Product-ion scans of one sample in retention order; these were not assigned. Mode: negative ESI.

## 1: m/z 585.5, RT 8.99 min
m/z	255.2	256.2
Relative	1.000	0.161

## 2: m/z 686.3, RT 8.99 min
m/z	312.3	354.2	355.3	496.3	641.6
Relative	0.344	0.268	1.000	0.213	0.568

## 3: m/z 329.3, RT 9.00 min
m/z	311.3	312.3	313.3	329.3
Relative	0.130	0.042	0.089	1.000

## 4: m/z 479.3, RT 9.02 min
m/z	113.0	126.9
Relative	0.889	1.000

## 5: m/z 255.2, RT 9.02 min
m/z	237.2	255.2
Relative	0.014	1.000

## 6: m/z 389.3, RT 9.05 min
m/z	329.3
Relative	1.000

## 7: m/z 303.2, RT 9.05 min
m/z	219.1	256.2	257.2	303.2
Relative	0.044	0.362	0.027	1.000

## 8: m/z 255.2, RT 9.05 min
m/z	237.2	255.2
Relative	0.011	1.000

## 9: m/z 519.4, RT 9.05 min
m/z	473.4
Relative	1.000

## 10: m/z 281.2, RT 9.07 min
m/z	281.2	281.2
Relative	0.019	1.000

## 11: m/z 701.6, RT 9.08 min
m/z	285.0	305.0	312.3	313.3	476.3	496.3	540.0	641.6	642.6	643.6
Relative	0.129	0.157	1.000	0.240	0.096	0.212	0.085	0.985	0.792	0.091

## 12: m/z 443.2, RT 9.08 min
m/z	281.2	365.2
Relative	1.000	0.978

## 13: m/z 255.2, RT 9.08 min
m/z	255.2	256.2	257.2
Relative	1.000	0.168	0.017

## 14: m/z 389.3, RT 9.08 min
m/z	329.3
Relative	1.000

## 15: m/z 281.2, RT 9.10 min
m/z	134.1	281.2
Relative	0.009	1.000

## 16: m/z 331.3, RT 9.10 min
m/z	314.3	331.3	331.3	331.3
Relative	0.828	0.494	0.770	1.000

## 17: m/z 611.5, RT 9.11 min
m/z	281.2	282.3	533.4
Relative	1.000	0.160	0.021

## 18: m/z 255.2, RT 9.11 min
m/z	237.2	255.2
Relative	0.005	1.000

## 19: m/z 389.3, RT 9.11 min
m/z	329.3
Relative	1.000

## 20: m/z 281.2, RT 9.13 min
m/z	263.2	281.2	281.2
Relative	0.005	0.006	1.000

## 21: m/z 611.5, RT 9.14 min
m/z	281.2	282.3
Relative	1.000	0.188

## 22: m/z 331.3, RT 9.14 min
m/z	314.3	331.3	331.3	331.3
Relative	0.515	0.524	0.495	1.000

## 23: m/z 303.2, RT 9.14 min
m/z	208.7	256.2	303.2
Relative	0.021	0.077	1.000

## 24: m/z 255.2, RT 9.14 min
m/z	197.8	237.2	255.2
Relative	0.007	0.008	1.000

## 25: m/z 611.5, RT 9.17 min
m/z	281.2	282.3	533.4
Relative	1.000	0.160	0.027

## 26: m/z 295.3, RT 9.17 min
m/z	295.3
Relative	1.000

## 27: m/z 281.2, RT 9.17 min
m/z	281.2	281.2	281.3
Relative	0.005	1.000	0.005

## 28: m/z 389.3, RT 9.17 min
m/z	329.3	389.3
Relative	1.000	0.448

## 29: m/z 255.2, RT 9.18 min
m/z	238.2	255.2
Relative	0.008	1.000

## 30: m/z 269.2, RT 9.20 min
m/z	233.2	269.2
Relative	0.096	1.000

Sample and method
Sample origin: Asparagopsis taxiformis
Instrument: Bruker timsTOF
Time: Summer
Material: gametophyte thalli
Sampling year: 2022
Run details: fractiontype: D'; chromatography: Reversed phase; Phenomenex Kinetex C18 (50 x 2.1mm,1.7um)
Project: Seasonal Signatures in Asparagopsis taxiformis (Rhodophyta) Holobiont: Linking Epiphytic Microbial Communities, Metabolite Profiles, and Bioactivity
